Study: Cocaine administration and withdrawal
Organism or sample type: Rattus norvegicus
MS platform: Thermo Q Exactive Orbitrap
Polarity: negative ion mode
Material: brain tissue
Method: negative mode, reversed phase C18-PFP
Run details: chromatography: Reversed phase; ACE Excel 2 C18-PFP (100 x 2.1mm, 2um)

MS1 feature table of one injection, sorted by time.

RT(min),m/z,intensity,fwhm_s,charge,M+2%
5.24,622.7,1.7e4,2,-,-
5.24,758.2,1.6e4,2,-,-
5.24,452.7,1.5e4,5,-,-
5.24,357.4,1.5e4,3,-,-
5.24,410.3,1.5e4,2,-,-
5.24,121.1,1.4e4,3,-,-
5.24,145.0,1.4e4,2,-,-
5.24,85.1,1.4e4,3,-,-
5.24,715.3,1.4e4,3,-,-
5.24,792.3,1.3e4,3,-,-
5.24,726.8,1.2e4,4,1,-
5.24,436.2,1.2e4,5,-,-
5.24,787.0,1.2e4,2,-,-
5.24,719.4,1.1e4,4,-,-
5.24,916.7,1.1e4,3,-,-
5.24,755.4,8.0e3,3,-,-
5.25,441.4,4.1e4,2,-,-
5.25,449.0,3.4e4,3,-,-
5.25,613.4,3.3e4,3,-,-
5.25,473.2,2.6e4,2,-,-
5.25,671.6,2.1e4,2,-,-
5.25,115.1,2.0e4,5,-,-
5.25,699.9,1.9e4,4,-,-
5.25,886.7,1.9e4,4,-,-
5.25,822.5,1.8e4,3,-,-
5.25,599.0,1.7e4,2,-,-
5.25,832.5,1.7e4,4,1,-
5.25,678.3,1.6e4,3,-,-
5.25,621.5,1.6e4,2,-,-
5.25,589.2,1.4e4,2,-,-
5.25,840.0,1.3e4,2,-,-
5.25,642.5,1.1e4,3,-,-
5.25,649.6,1.0e4,3,-,-
5.25,511.4,1.0e4,2,-,-
5.25,789.3,1.0e4,4,-,-
5.25,522.3,1.0e4,2,-,-
5.25,508.6,9.9e3,3,-,-
5.25,507.4,9.4e3,4,-,-
5.25,994.0,7.7e3,3,-,-
5.25,842.4,6.6e3,4,-,-
5.25,771.1,6.6e3,3,-,-
5.25,701.5,5.9e3,2,-,-
5.25,317.2,4.9e4,2,1,-
5.25,339.4,4.3e4,5,-,-
5.25,386.1,2.6e4,2,-,-
5.25,897.3,2.4e4,3,-,-
5.25,384.4,2.4e4,3,-,-
5.25,351.2,2.1e4,2,-,-
5.25,245.9,1.7e4,3,-,-
5.25,903.5,1.6e4,5,-,-
5.25,113.0,1.4e4,11,-,-
5.25,857.5,1.0e4,3,1,-
5.25,923.7,9.8e3,5,-,-
5.25,561.7,8.8e3,3,-,-
5.26,354.5,5.3e4,4,-,-
5.26,889.3,4.6e4,3,-,-
5.26,567.3,3.3e4,3,-,-
5.26,401.2,2.5e4,3,-,-
5.26,369.1,1.4e4,4,-,-
5.26,643.8,1.4e4,2,-,-
5.26,373.4,9.8e3,5,-,-
5.26,937.5,7.4e3,2,-,-
5.27,359.3,4.3e4,2,-,-
5.27,383.1,3.9e4,2,-,-
5.27,630.9,3.8e4,2,-,-
5.27,524.8,3.7e4,1,-,-
5.27,847.2,3.4e4,3,1,26
5.27,862.3,2.9e4,3,-,-
5.27,309.3,2.7e4,3,-,-
5.27,608.4,2.2e4,2,-,-
5.27,143.2,1.6e4,2,-,-
5.27,748.9,1.6e4,3,-,-
5.27,810.7,1.3e4,3,-,-
5.27,963.2,1.2e4,1,-,-
5.27,444.3,1.2e4,8,-,-
5.27,971.1,9.7e3,3,-,-
5.27,874.3,4.7e4,3,-,-
5.27,395.0,4.3e4,1,-,-
5.27,951.0,3.5e4,2,-,-
5.27,647.6,3.0e4,2,-,-
5.27,639.2,2.7e4,2,1,-
5.27,550.3,2.7e4,3,-,-
5.27,514.4,2.1e4,2,-,-
5.27,859.7,1.9e4,2,-,-
5.27,767.8,1.8e4,4,-,-
5.27,952.3,1.7e4,1,1,-
5.27,899.3,1.4e4,3,-,-
5.27,831.7,1.4e4,7,-,-
5.27,898.4,1.3e4,2,-,-
5.27,885.5,1.1e4,8,-,-
5.27,749.5,1.1e4,5,-,-
5.27,988.3,9.0e3,5,-,-
5.27,706.2,8.7e3,2,-,-
5.27,907.4,7.4e3,4,-,-
5.27,728.5,6.8e3,2,-,-
5.28,296.5,5.2e4,3,-,-
5.28,904.5,4.9e4,2,-,-
5.28,682.6,3.9e4,3,1,-
5.28,927.9,3.7e4,1,-,-
5.28,890.2,3.7e4,3,1,-
5.28,930.9,3.2e4,1,-,-
5.28,661.1,3.0e4,2,-,-
5.28,270.3,2.6e4,2,-,-
5.28,540.1,1.9e4,1,-,-
5.28,423.3,1.7e4,3,-,-
5.28,414.4,1.6e4,2,-,-
5.28,864.5,1.1e4,1,-,-
5.28,416.2,1.1e4,1,-,-
5.28,223.1,6.8e3,2,-,-
5.29,421.3,4.1e4,2,-,-
5.29,285.3,2.9e4,2,-,-
5.29,759.6,2.6e4,2,-,-
5.29,699.3,2.5e4,5,-,-
5.29,286.1,1.8e4,2,-,-
5.29,328.3,1.2e4,4,-,-
5.29,838.5,7.7e3,1,-,-
5.29,744.3,6.5e3,2,-,-
5.29,610.3,5.3e4,1,-,-
5.29,887.1,3.4e4,3,-,-
5.29,559.5,3.2e4,2,-,-
5.29,314.2,2.7e4,2,-,-
5.29,510.4,2.3e4,1,-,-
5.29,675.3,2.2e4,2,-,-
5.29,459.3,6.1e3,3,-,-
5.30,471.2,3.1e4,3,-,-
5.30,333.3,5.5e4,6,-,-
5.30,375.3,2.6e4,4,-,-
5.31,581.5,4.5e4,2,-,-
5.31,319.2,4.0e4,2,-,-
5.32,611.4,1.4e4,4,-,-
5.34,845.6,4.3e4,5,-,-
5.35,684.5,5.0e4,2,-,-
5.36,759.7,4.8e4,2,-,-
5.36,377.3,2.5e4,3,-,-
5.36,421.1,2.4e4,3,-,-
5.37,593.4,3.4e4,5,-,-
5.38,363.4,4.7e4,3,-,-
5.38,673.3,2.6e4,3,-,-
5.39,775.9,3.5e4,2,-,-
5.40,392.1,5.4e4,2,-,-
5.40,365.0,5.4e4,1,-,-
5.40,387.4,2.3e4,4,-,-
5.41,184.2,2.7e4,3,-,-
5.43,347.2,4.3e4,2,-,-
5.46,428.2,4.0e4,4,-,-
5.47,113.0,1.9e4,3,-,-
5.48,944.3,4.3e4,3,-,-
5.48,328.7,3.8e4,3,-,-
5.49,828.7,5.3e4,3,-,-
5.49,525.7,2.5e4,1,-,-
5.49,791.7,1.3e4,2,-,-
5.50,928.1,3.4e4,2,-,-
5.50,277.3,2.8e4,4,-,-
5.50,826.9,2.3e4,2,-,-
5.50,897.5,2.0e4,1,-,-
5.50,780.8,1.3e4,3,-,-
5.50,848.3,5.4e4,1,-,-
5.50,850.5,3.6e4,2,1,-
5.50,301.4,3.5e4,3,-,-
5.50,223.2,3.2e4,2,-,-
5.50,916.2,2.5e4,4,-,-
5.50,171.2,1.8e4,3,-,-
5.50,821.8,1.8e4,3,-,-
5.50,885.6,1.7e4,2,-,-
5.50,324.4,1.5e4,2,-,-
5.50,622.4,1.4e4,3,-,-
5.50,291.4,1.3e4,1,-,-
5.50,487.4,1.2e4,3,-,-
5.50,413.4,1.2e4,2,-,-
5.50,93.1,1.2e4,6,-,-
5.50,211.1,7.3e3,1,-,-
5.51,589.9,5.4e4,2,-,-
5.51,447.4,4.9e4,2,-,-
5.51,589.1,4.2e4,3,-,-
5.51,351.2,3.5e4,2,-,-
5.51,711.0,2.0e4,2,-,-
5.51,924.5,1.8e4,2,-,-
5.51,858.7,1.7e4,5,-,-
5.51,383.5,1.7e4,2,-,-
5.51,503.3,1.5e4,3,-,-
5.51,675.0,1.2e4,2,-,-
5.51,457.4,1.1e4,2,-,-
5.52,563.4,3.2e4,2,-,-
5.52,536.7,2.5e4,3,-,-
5.52,953.6,2.4e4,2,-,-
5.52,412.4,2.0e4,1,-,-
5.52,715.5,2.0e4,2,-,-
5.52,242.2,1.7e4,2,-,-
5.52,992.5,1.6e4,3,-,-
5.52,409.6,1.5e4,3,-,-
5.52,713.7,1.5e4,3,-,-
5.52,627.5,1.4e4,2,-,-
5.52,664.2,1.4e4,2,-,-
5.52,741.5,1.3e4,3,-,-
5.52,753.1,1.2e4,2,-,-
5.52,816.8,1.2e4,2,-,-
5.52,535.1,1.0e4,4,-,-
5.52,505.5,1.0e4,3,-,-
5.52,946.3,9.7e3,2,-,-
5.52,419.7,9.1e3,2,-,-
